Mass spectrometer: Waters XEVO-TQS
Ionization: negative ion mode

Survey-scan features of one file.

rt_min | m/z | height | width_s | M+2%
1.05 | 140.794 | 2.6e6 | 20 | -
1.05 | 59.844 | 2.0e6 | 10 | -
1.05 | 61.637 | 1.7e6 | 53 | -
1.05 | 219.498 | 1.4e6 | 14 | -
1.05 | 325.153 | 1.3e6 | 18 | -
1.05 | 59.779 | 1.3e6 | 12 | -
1.05 | 60.036 | 1.2e6 | 10 | -
1.05 | 61.893 | 9.3e5 | 14 | -
1.09 | 118.700 | 1.1e6 | 10 | -
1.09 | 217.833 | 1.1e6 | 20 | -
1.09 | 189.016 | 8.2e5 | 18 | -
1.16 | 255.549 | 1.2e6 | 16 | -
1.19 | 283.148 | 8.0e5 | 16 | -
1.26 | 62.277 | 1.1e6 | 10 | -
1.26 | 156.996 | 1.1e6 | 12 | -
1.29 | 168.844 | 3.1e6 | 14 | -
1.29 | 58.178 | 2.6e6 | 18 | -
1.29 | 59.972 | 1.5e6 | 37 | -
1.33 | 168.588 | 2.1e6 | 14 | -
1.33 | 174.991 | 2.0e6 | 20 | -
1.33 | 174.735 | 1.8e6 | 16 | -
1.33 | 113.192 | 1.4e6 | 22 | -
1.33 | 60.100 | 1.3e6 | 12 | -
1.33 | 203.424 | 1.1e6 | 8 | -
1.36 | 61.829 | 2.3e6 | 16 | -
1.36 | 182.932 | 2.0e6 | 16 | -
1.36 | 169.420 | 1.8e6 | 12 | -
1.36 | 59.523 | 1.7e6 | 14 | -
1.36 | 59.651 | 1.6e6 | 10 | -
1.36 | 118.828 | 1.3e6 | 12 | -
1.36 | 58.114 | 1.1e6 | 14 | -
1.36 | 189.144 | 1.1e6 | 12 | -
1.39 | 58.434 | 1.1e7 | 12 | -
1.39 | 59.395 | 8.8e6 | 10 | -
1.39 | 58.370 | 4.3e6 | 16 | -
1.39 | 217.512 | 3.8e6 | 14 | -
1.39 | 255.357 | 2.6e6 | 18 | -
1.39 | 133.301 | 2.3e6 | 12 | -
1.39 | 62.149 | 2.0e6 | 6 | -
1.39 | 61.573 | 1.9e6 | 10 | -
1.39 | 183.252 | 1.9e6 | 41 | -
1.39 | 61.893 | 1.9e6 | 12 | -
1.39 | 118.956 | 1.3e6 | 10 | -
1.39 | 170.573 | 1.1e6 | 12 | -
1.39 | 188.632 | 8.9e5 | 22 | -
1.43 | 225.197 | 2.8e6 | 8 | -
1.43 | 59.459 | 2.8e6 | 10 | -
1.43 | 61.765 | 2.1e6 | 12 | -
1.43 | 255.165 | 1.7e6 | 12 | -
1.43 | 135.351 | 1.7e6 | 12 | -
1.43 | 183.381 | 1.3e6 | 16 | -
1.43 | 224.749 | 1.3e6 | 20 | -
1.46 | 219.049 | 1.7e6 | 20 | -
1.46 | 170.893 | 8.9e5 | 12 | -
1.50 | 180.499 | 1.1e6 | 14 | -
1.53 | 233.137 | 2.2e6 | 6 | -
1.53 | 202.528 | 1.6e6 | 24 | -
1.53 | 189.208 | 1.2e6 | 16 | -
1.53 | 255.485 | 1.1e6 | 18 | -
1.53 | 227.054 | 1.0e6 | 16 | -
1.60 | 178.706 | 1.8e6 | 22 | -
1.60 | 171.021 | 1.4e6 | 22 | -
1.63 | 224.941 | 1.9e6 | 31 | -
1.63 | 178.834 | 1.3e6 | 18 | -
1.63 | 113.256 | 1.2e6 | 49 | -
1.67 | 225.133 | 4.1e6 | 14 | -
1.67 | 61.701 | 3.1e6 | 16 | -
1.67 | 225.005 | 3.0e6 | 24 | -
1.67 | 62.021 | 2.7e6 | 55 | -
1.67 | 135.735 | 2.7e6 | 16 | -
1.67 | 224.877 | 2.6e6 | 12 | -
1.67 | 217.448 | 2.4e6 | 18 | -
1.67 | 224.749 | 2.4e6 | 10 | -
1.67 | 225.261 | 2.3e6 | 41 | -
1.67 | 170.765 | 1.9e6 | 22 | -
1.67 | 58.242 | 1.6e6 | 10 | -
1.67 | 226.477 | 1.5e6 | 20 | -
1.67 | 62.277 | 1.4e6 | 16 | -
1.67 | 61.573 | 1.4e6 | 12 | -
1.67 | 119.020 | 1.1e6 | 10 | -
1.67 | 170.829 | 1.0e6 | 14 | -
1.70 | 58.434 | 1.2e7 | 14 | -
1.70 | 58.370 | 6.8e6 | 12 | -
1.70 | 135.671 | 4.2e6 | 8 | -
1.70 | 58.306 | 3.7e6 | 10 | -
1.70 | 61.765 | 2.6e6 | 12 | -
1.70 | 61.957 | 2.6e6 | 10 | -
1.70 | 225.517 | 2.4e6 | 165 | -
1.70 | 135.607 | 2.2e6 | 12 | -
1.70 | 59.587 | 2.2e6 | 16 | -
1.70 | 59.908 | 2.1e6 | 12 | -
1.70 | 62.149 | 2.0e6 | 10 | -
1.70 | 203.360 | 2.0e6 | 31 | -
1.70 | 62.085 | 1.8e6 | 12 | -
1.70 | 225.325 | 1.7e6 | 20 | -
1.70 | 58.178 | 1.7e6 | 14 | -
1.70 | 178.578 | 1.4e6 | 12 | -
1.70 | 183.316 | 1.3e6 | 35 | -
1.70 | 218.793 | 1.3e6 | 18 | -
1.70 | 141.435 | 1.2e6 | 12 | -
